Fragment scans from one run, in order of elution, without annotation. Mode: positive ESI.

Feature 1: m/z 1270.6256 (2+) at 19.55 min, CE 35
strong (>30%): 1210.4785
medium (5-30%): 1048.4691 1030.4772
weak (<5%): 1252.6465 1108.4482 1090.4072 754.4708 592.5049

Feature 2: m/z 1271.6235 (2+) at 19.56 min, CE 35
strong (>30%): 1211.4841 1210.4956
medium (5-30%): 1253.5389 1049.4868 1048.5020 1031.4530
weak (<5%): 1109.4524 1091.4583 1090.4514 1030.3895 755.5386 593.4720 592.3866

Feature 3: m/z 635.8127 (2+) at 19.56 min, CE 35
strong (>30%): 575.3854
medium (5-30%): 617.2518 576.4303 574.4923 473.3478
weak (<5%): 557.3352 413.4128 363.0630 274.2387 255.3080

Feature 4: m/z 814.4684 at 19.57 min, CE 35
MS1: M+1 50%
strong (>30%): 754.3745
medium (5-30%): 592.3740 574.3546
weak (<5%): 652.4361 634.4338

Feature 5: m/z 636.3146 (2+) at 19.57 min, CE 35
strong (>30%): 576.2451
medium (5-30%): 800.1623 618.3676 592.1342 574.4122 556.1050 546.1971 489.2275 474.0252 473.4224 398.1508 345.0991 337.2820 318.5602

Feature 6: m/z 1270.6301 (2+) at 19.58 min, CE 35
strong (>30%): 1210.5518
medium (5-30%): 1048.5063 1030.4143
weak (<5%): 1252.5837 1108.4375 754.4468 592.4729

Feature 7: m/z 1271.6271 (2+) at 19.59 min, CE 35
strong (>30%): 1211.4636 1210.4602
medium (5-30%): 1049.5134
weak (<5%): 1253.6235 1109.5842 1048.3926 1031.5018 1030.4287 754.4230 593.4355 592.4427

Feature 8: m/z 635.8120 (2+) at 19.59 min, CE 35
strong (>30%): 575.3010
medium (5-30%): 617.4021 603.4055 578.2458 576.2700 511.9351 474.2743 473.2740 423.1791 415.4911 397.3579 392.0256 224.0859 221.1327

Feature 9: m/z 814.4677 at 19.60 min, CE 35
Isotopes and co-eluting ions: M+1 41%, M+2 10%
strong (>30%): 754.4299
medium (5-30%): 592.4161 574.4009
weak (<5%): 652.5247 634.2801 545.3032

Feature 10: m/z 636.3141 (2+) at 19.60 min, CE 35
strong (>30%): 618.2975 576.5724
medium (5-30%): 813.0626 619.3148 586.2912 575.7320 475.2118 474.1957 456.3416 453.3325 398.3825 370.3306 308.2784 221.1992

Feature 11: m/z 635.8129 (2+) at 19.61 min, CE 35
strong (>30%): 617.3451 575.3915 474.1243 473.0589 415.2144 397.2226 221.1186
medium (5-30%): 618.3246 591.6962 573.9136 436.9518 423.3376 398.1989 395.4110

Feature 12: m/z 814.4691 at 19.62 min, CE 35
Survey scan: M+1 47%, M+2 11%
strong (>30%): 754.4074
medium (5-30%): 592.4892 574.4069
weak (<5%): 796.4581 652.4783 634.3587

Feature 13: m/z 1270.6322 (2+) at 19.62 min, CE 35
strong (>30%): 1210.4536
medium (5-30%): 1048.5670 1030.3635
weak (<5%): 1252.6257 1108.4915 1090.4089 754.3813 592.4452

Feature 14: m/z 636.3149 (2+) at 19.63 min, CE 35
strong (>30%): 618.0383 474.1505
medium (5-30%): 720.8671 604.3938 589.9931 581.9280 576.3524 575.4133 507.1751 475.3629 473.1597 398.4088 397.4612 222.1998

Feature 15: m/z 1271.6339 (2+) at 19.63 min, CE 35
strong (>30%): 1211.4551 1210.4485
medium (5-30%): 1049.4036
weak (<5%): 1253.4558 1109.5449 1091.4158 1048.4812 1031.4993 1030.4417 755.5399 754.5004 593.5290 592.4238

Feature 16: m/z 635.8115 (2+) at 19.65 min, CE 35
strong (>30%): 969.9058 618.2255 617.2621 603.2614 575.4926 474.3448 473.1198 397.2763 342.2836 221.1195
medium (5-30%): 506.2617 423.1381 415.3942 394.9427

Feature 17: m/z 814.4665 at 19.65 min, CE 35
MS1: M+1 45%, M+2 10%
strong (>30%): 754.4063
medium (5-30%): 592.4937 574.4433
weak (<5%): 652.3633 634.3857

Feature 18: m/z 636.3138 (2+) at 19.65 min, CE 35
strong (>30%): 618.3462 554.9081 474.1180 342.2628
medium (5-30%): 720.4756 614.3309 600.6081 599.5425 586.1563 575.6439 489.2073 425.1251 415.2799 398.4691

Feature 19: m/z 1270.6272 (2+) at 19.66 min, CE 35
strong (>30%): 1210.4358
medium (5-30%): 1048.5254 1030.4287 592.4731
weak (<5%): 1252.5192 1108.4247 1090.4917 754.4530

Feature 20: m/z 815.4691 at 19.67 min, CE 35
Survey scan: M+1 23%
strong (>30%): 755.3291
medium (5-30%): 593.3904 575.3741
weak (<5%): 635.3992

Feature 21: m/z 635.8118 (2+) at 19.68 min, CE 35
strong (>30%): 618.1326 617.3255 474.1751 473.0002 397.2217 221.1652
medium (5-30%): 603.1913 590.2349 575.3821 574.0898 415.5875 398.4993 387.1332 222.0368

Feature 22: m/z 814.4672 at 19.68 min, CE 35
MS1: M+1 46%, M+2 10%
strong (>30%): 754.4142
medium (5-30%): 592.4952 574.4971
weak (<5%): 652.4024 634.3535

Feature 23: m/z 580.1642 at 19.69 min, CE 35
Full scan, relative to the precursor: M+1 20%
strong (>30%): 308.2276
medium (5-30%): 450.9952 273.1312 233.1614 179.0268
weak (<5%): 505.1429

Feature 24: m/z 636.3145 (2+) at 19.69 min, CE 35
strong (>30%): 618.2646 473.9848 342.1993
medium (5-30%): 766.7411 610.2330 600.3113 598.5990 582.3813 573.7646 549.9005 489.1072 424.3856 416.1609 222.1473

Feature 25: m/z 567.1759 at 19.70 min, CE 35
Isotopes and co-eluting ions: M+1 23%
strong (>30%): 434.9568 417.0038 405.0775 273.1848
medium (5-30%): 549.2977 548.5078 530.9688 399.0585 381.1302 339.2231 319.1255 315.1307
weak (<5%): 387.2125 194.9814

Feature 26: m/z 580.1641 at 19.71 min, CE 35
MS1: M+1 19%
strong (>30%): 308.1052
medium (5-30%): 451.0049 273.1844 233.0771 179.1354
weak (<5%): 505.1453

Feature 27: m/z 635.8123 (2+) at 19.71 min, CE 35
strong (>30%): 618.1450 617.1852 575.1038 474.1165 473.2119 423.2075 415.1952 221.2061
medium (5-30%): 654.6852 532.2290 468.2445 397.1702 382.1159 342.0183

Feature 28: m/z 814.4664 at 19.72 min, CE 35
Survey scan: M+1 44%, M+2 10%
strong (>30%): 754.3477
medium (5-30%): 592.4492 574.4595
weak (<5%): 652.4262 634.4283 545.2974

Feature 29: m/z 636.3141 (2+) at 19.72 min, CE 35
strong (>30%): 618.2503 474.1454
medium (5-30%): 600.1340 555.0185 465.4893 456.1144 430.0525 416.2476 398.2183 352.3991 342.1326 301.2581 222.2726 221.0670

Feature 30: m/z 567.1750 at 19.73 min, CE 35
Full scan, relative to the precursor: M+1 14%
strong (>30%): 435.0248 417.0209 405.0383 273.1620
medium (5-30%): 549.3450 548.7250 513.1936 447.0918 399.1879 381.0629 339.2438 319.0047 315.0438 195.0721

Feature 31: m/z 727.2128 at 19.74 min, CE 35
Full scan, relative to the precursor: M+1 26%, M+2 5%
strong (>30%): 287.1523
medium (5-30%): 594.8849 581.1426 449.0964 419.0891
weak (<5%): 708.8755 564.9996 563.1509 461.2217 432.9474 430.9869 329.2997 279.1503

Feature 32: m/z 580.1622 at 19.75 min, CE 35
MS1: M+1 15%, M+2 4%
strong (>30%): 308.0854
medium (5-30%): 450.8718 273.0888 232.9883 179.0089
weak (<5%): 505.2016 367.2543

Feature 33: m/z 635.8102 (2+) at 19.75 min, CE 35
strong (>30%): 618.2520 617.1717 604.2908 591.0194 554.2641 494.0925 474.2402 473.3391 415.2806 397.2581 221.1186
medium (5-30%): 603.1644 569.1055 546.2408

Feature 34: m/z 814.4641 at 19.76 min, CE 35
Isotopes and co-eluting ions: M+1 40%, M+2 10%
strong (>30%): 754.4090
medium (5-30%): 592.4048 574.3732
weak (<5%): 652.4462 634.3367

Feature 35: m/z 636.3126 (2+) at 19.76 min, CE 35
strong (>30%): 618.2039 474.0711 430.2139
medium (5-30%): 887.9968 831.8970 725.6595 682.7138 619.7065 614.0571 604.2939 570.4772 558.4016 424.1717 345.3210

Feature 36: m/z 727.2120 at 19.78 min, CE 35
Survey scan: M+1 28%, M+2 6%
strong (>30%): 287.1208
medium (5-30%): 595.0978 580.9576 449.1172 432.8917 419.2161
weak (<5%): 565.0161 563.0443 461.0103 431.2500 329.2275

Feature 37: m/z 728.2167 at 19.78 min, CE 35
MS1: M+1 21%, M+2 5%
strong (>30%): 595.9974 582.1891 288.1389 287.1235
medium (5-30%): 709.6638 580.9562 566.2215 564.0543 474.0195 449.9724 449.0519 434.1203 420.1995 419.1849

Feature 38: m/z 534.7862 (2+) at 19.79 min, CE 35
strong (>30%): 517.1454 516.2379 372.0609 286.3154 209.1630
medium (5-30%): 594.2309 498.3101 405.1987 370.8579 287.3833 268.2996 210.1670 192.1919 191.1274

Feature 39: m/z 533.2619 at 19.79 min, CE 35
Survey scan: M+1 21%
strong (>30%): 515.1365 370.9212 209.2371
medium (5-30%): 516.1758 497.2732 493.4002 489.3463 428.2795 402.9731 383.0941 369.1408 361.4365 340.9821 334.3365

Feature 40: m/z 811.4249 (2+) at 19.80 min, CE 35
strong (>30%): 736.9724 680.2842
medium (5-30%): 1222.5681 1166.5046 1165.4897 1164.4550 1066.4683 793.6195 788.5054 737.9866 736.2977 722.8199 681.0649 666.2495

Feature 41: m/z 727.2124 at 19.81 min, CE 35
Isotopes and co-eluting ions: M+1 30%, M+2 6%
strong (>30%): 287.0393
medium (5-30%): 594.8961 581.0291 449.0430 419.1304
weak (<5%): 563.1369 433.0011

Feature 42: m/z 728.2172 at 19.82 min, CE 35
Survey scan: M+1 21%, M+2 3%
strong (>30%): 288.1878 287.0920
medium (5-30%): 710.3943 595.9996 595.2328 582.3150 564.0059 554.5860 449.9819 448.9651 433.8627 420.1534 419.2952 330.0753

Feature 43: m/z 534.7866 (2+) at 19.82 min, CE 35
strong (>30%): 517.1622 371.9551 370.7796 286.2608 210.2441 209.0767
medium (5-30%): 594.3228 516.2724 405.2729 308.1920 287.2424 268.1656 192.1932 191.0958

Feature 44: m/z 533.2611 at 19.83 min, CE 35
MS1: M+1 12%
strong (>30%): 515.1157 371.0349 209.1772 191.2239
medium (5-30%): 519.2014 497.8767 497.0101 489.3000 467.5116 466.1705 443.0673 436.8046 326.0630 309.1409

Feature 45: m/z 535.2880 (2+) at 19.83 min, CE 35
strong (>30%): 595.4515 517.9948 517.0583 491.1313 477.0217 474.8512 456.1567 397.2588 372.7224 328.9343 287.2303
medium (5-30%): 525.6044 370.6356 307.8309

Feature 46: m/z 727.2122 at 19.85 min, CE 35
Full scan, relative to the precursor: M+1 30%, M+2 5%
strong (>30%): 287.1538
medium (5-30%): 594.9568 581.1546 449.0872 419.1463
weak (<5%): 563.1652 432.9291 329.1707

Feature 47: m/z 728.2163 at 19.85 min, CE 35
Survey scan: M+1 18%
strong (>30%): 288.0626 287.1112
medium (5-30%): 710.0151 596.0878 594.9175 581.7202 566.0167 449.9869 448.9277 433.9513 432.0086 420.0859 418.9796 329.1958

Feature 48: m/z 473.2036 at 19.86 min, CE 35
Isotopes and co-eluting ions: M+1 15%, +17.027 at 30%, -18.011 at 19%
strong (>30%): 455.0868 225.0755
medium (5-30%): 437.1565 429.2011 383.2598 311.2378 207.1991
weak (<5%): 414.8134 391.6995 367.2563 231.1232 212.9085 189.2268 149.1622

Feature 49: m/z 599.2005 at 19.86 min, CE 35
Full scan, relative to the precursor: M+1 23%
strong (>30%): 580.9706 563.0922
medium (5-30%): 545.0605 527.1020 478.9588 461.0948
weak (<5%): 515.0953 485.1434

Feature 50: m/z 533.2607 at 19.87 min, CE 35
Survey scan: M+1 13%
strong (>30%): 370.9868 209.1913
medium (5-30%): 516.3360 515.1523 497.9116 497.1364 489.2766 473.2737 472.1109 443.3047 421.1831 403.1068 394.2537 191.1406

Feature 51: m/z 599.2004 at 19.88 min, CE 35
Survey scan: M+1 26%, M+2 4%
strong (>30%): 580.9871 563.1821
medium (5-30%): 545.0375 527.0980 479.0393 461.0865
weak (<5%): 515.1362 485.0907

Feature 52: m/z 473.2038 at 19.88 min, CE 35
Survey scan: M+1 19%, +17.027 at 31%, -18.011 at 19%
strong (>30%): 455.1862 225.0744
medium (5-30%): 456.2248 437.1259 429.2631 377.0818 367.1522 332.9486 207.2036
weak (<5%): 445.1337 417.1412 348.8959 311.1119 297.1653

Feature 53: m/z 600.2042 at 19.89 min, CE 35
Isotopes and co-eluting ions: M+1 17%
strong (>30%): 582.0689 564.0576
medium (5-30%): 545.9833 528.0840 486.0173 462.1324
weak (<5%): 590.7208 516.0876 461.2752

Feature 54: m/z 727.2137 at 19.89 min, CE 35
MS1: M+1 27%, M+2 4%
strong (>30%): 287.0810
medium (5-30%): 710.5264 709.6484 708.7403 699.5038 594.9858 581.0463 449.0560 419.0742 329.0308
weak (<5%): 662.6383 565.0529 547.3732 433.0430

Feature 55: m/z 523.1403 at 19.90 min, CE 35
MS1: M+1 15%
strong (>30%): 251.0694
medium (5-30%): 273.1796 234.1521
weak (<5%): 188.0785

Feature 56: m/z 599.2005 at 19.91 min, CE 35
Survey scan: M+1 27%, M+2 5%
strong (>30%): 580.9721 563.1010
medium (5-30%): 545.1100 527.0952 478.9657 461.1056
weak (<5%): 515.0752 485.1627

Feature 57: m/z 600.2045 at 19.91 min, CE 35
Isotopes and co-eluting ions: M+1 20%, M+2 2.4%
strong (>30%): 581.9475 564.1050
medium (5-30%): 546.2119 528.0331 486.1443 479.7874 462.1699
weak (<5%): 516.1299 461.1644 438.0754

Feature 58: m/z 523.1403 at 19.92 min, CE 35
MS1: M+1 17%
strong (>30%): 251.1334
medium (5-30%): 273.1187
weak (<5%): 234.1725 188.1246

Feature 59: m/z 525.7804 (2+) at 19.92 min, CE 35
strong (>30%): 253.0823 252.0702 251.0423
medium (5-30%): 273.0306
weak (<5%): 275.2418 274.2289 236.1612 235.0642 190.1687

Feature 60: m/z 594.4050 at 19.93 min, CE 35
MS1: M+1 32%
strong (>30%): 576.4058
weak (<5%): 577.1236

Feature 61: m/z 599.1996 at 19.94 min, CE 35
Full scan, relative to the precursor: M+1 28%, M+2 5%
strong (>30%): 580.9918 563.0528
medium (5-30%): 545.0323 527.1357 479.0892 461.0593
weak (<5%): 514.9913 485.1957

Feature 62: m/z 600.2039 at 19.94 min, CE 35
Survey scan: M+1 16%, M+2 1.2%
strong (>30%): 581.9776 564.0793
medium (5-30%): 546.1414 527.9952 486.1194 480.0540 462.0482
weak (<5%): 515.9593

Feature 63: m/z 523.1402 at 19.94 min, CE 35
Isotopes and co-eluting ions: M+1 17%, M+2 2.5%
strong (>30%): 251.0393
medium (5-30%): 273.1339
weak (<5%): 393.8915 234.1825 187.9541

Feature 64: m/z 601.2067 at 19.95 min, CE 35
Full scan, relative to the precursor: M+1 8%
strong (>30%): 582.9583 565.2197
medium (5-30%): 564.5849 563.0359 547.1608 529.0605 463.0812
weak (<5%): 581.0344 517.0079 487.2011 481.1841 462.1917 461.0813

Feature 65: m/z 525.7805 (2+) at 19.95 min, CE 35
strong (>30%): 253.1063 252.1884 251.1052
medium (5-30%): 273.1015 236.0757
weak (<5%): 507.2849 395.8508 275.1993 274.1127 235.2937 190.0271

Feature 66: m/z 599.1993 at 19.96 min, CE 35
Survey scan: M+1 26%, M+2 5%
strong (>30%): 580.9921 563.1035
medium (5-30%): 545.1252 527.1740 478.9676 461.1599
weak (<5%): 515.1164 485.1531

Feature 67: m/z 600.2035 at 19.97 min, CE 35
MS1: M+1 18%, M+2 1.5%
strong (>30%): 582.0394 564.0810
medium (5-30%): 546.1747 528.1437 461.9883
weak (<5%): 486.0103 480.1277 479.2857 460.9482

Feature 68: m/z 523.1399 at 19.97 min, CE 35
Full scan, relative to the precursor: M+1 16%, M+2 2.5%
strong (>30%): 251.0418
medium (5-30%): 273.0757
weak (<5%): 234.1521 188.1332

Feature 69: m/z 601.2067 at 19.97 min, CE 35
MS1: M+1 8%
strong (>30%): 582.9797 565.0771
medium (5-30%): 547.1333 529.0891 463.1462
weak (<5%): 581.0875 563.1329 516.8823 487.0105 480.9698 462.3177 461.0477

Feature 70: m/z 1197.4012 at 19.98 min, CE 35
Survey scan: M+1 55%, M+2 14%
strong (>30%): 1178.9828 1160.7001 1064.5819 1034.4902 1032.7363 740.5208 578.5591
medium (5-30%): 1050.3794 753.0712 579.4491 576.3217 560.4343 542.5626 520.3508

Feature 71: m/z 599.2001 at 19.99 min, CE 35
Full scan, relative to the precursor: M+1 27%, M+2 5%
strong (>30%): 580.9547 563.0621
medium (5-30%): 545.0839 527.0222 485.0863 479.0427 461.0301
weak (<5%): 515.1630

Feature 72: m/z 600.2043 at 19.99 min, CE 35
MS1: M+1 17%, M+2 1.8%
strong (>30%): 582.0411 564.0992
medium (5-30%): 546.0499 528.0988 480.0829 462.0212
weak (<5%): 516.0585 486.1785 461.0372

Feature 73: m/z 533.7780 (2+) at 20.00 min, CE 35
strong (>30%): 524.8170 515.2723 489.2325
medium (5-30%): 516.3480 504.7653 497.7569 490.2748 474.6624 447.3620 443.5589 412.9285 404.2174 387.2755 191.2578

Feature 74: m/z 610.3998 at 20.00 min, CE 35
strong (>30%): 592.4193
weak (<5%): 449.3099 398.2380 397.2151

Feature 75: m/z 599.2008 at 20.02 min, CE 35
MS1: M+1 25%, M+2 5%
strong (>30%): 580.9365 563.1185
medium (5-30%): 545.0515 527.2084 479.0754 461.1723
weak (<5%): 515.1059 485.1514

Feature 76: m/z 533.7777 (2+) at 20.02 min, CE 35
strong (>30%): 516.2690 489.2459 466.3184 371.1606
medium (5-30%): 524.2966 515.1655 498.4946 497.3094 490.1351 452.2996 424.3170 286.4518 209.0736 191.1651

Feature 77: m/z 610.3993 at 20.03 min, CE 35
strong (>30%): 592.4056
medium (5-30%): 449.3490 448.2355 398.2605
weak (<5%): 397.2779

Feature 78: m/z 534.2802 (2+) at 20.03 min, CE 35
strong (>30%): 517.0630 516.4145 352.8669 334.9414 286.2180
medium (5-30%): 499.0831 498.2020 490.3549 479.4339 405.2634 387.1830 372.2209 317.3208 268.0699

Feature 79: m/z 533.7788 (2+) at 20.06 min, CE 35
strong (>30%): 524.7895 515.2963 497.1736 489.1890 452.2399 285.6330
medium (5-30%): 698.7419 627.1792 516.2592 472.6581 453.1699 268.3080 251.5138 191.2977

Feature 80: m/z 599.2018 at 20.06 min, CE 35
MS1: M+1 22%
strong (>30%): 580.8691
medium (5-30%): 587.2503 582.2790 566.1930 563.1031 545.0457 543.5134 537.2807 526.4827 515.1016 501.2847 481.0886 478.6649 291.0195

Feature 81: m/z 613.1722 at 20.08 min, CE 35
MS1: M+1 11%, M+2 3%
strong (>30%): 467.0545 305.0623 304.0628 303.0638
medium (5-30%): 466.1586 464.9401 451.0193 449.1314 448.2141
weak (<5%): 595.2463 559.1188 450.0287

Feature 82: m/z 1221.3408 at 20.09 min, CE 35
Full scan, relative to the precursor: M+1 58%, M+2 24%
strong (>30%): 1089.8860 989.9680 978.0570
medium (5-30%): 1069.6918 890.1520 877.9409 867.3728 767.2032
weak (<5%): 866.0713 858.1349 725.9628 544.0683

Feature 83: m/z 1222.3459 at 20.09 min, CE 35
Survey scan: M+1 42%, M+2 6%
strong (>30%): 1089.9231 990.0173 890.0101 877.9644
medium (5-30%): 1091.0261 979.0814 978.0901 959.0454 875.9950 866.0468 778.0433 766.0497 646.1322
weak (<5%): 867.2882

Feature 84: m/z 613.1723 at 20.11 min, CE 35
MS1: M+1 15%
strong (>30%): 467.1357 305.0730 304.1084 303.0603
medium (5-30%): 466.1957 465.0543 448.2258
weak (<5%): 451.0591 450.1039 449.0580

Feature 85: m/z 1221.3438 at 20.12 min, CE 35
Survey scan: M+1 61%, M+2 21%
strong (>30%): 1089.9529 989.8864
medium (5-30%): 977.8160 958.0323 879.0050 878.1134 866.0948 857.9238 845.8479 777.7235 763.6669 745.9339
weak (<5%): 978.8607 889.9823

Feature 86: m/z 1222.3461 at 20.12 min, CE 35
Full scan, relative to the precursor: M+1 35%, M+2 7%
strong (>30%): 1089.9000 989.9635 977.9865 877.9504
medium (5-30%): 1204.2773 1134.6609 1090.9880 1070.0780 950.4338 890.0466 869.9261 865.8811 855.8430 777.9455

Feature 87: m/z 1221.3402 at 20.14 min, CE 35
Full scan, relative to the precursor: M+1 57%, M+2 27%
strong (>30%): 1089.9906 989.8579
medium (5-30%): 977.8328 969.9869 957.8533 889.8972 877.9191 855.7592 778.0565 733.5442
weak (<5%): 858.2919 655.0583 554.1287

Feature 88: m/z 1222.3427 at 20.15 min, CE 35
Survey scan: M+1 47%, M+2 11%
strong (>30%): 1089.8829 990.0271
medium (5-30%): 1090.8478 977.9448 889.9539 877.8103 866.0483 777.8133 765.9763
weak (<5%): 1157.9283 944.4602 879.1321 666.0590 654.0045

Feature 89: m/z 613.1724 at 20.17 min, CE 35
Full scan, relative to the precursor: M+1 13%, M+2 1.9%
strong (>30%): 466.9794 305.1123 304.0731 303.0654
medium (5-30%): 465.9943 464.9982 451.0435 448.2094
weak (<5%): 450.1259 449.0605

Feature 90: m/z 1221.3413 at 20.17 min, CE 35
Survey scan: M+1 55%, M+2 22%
strong (>30%): 1089.9293 989.9178
medium (5-30%): 977.6968 889.8181 878.8951 877.8822 865.9392 778.1995 775.0953 654.3911
weak (<5%): 876.0498 677.7244 666.0509 562.0872

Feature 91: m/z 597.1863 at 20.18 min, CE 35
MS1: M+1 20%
strong (>30%): 435.0172 273.0854
medium (5-30%): 578.5316 417.0728
weak (<5%): 579.2352 399.0446 381.1361 339.1295 315.1802 297.1202

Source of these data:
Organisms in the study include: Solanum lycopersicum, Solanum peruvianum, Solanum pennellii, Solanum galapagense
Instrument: LTQ-FT (Thermo Fisher Scientific)
Sample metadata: cultivar: Micro-Tom; tissue: fruit; organism: Solanum lycopersicum
Project: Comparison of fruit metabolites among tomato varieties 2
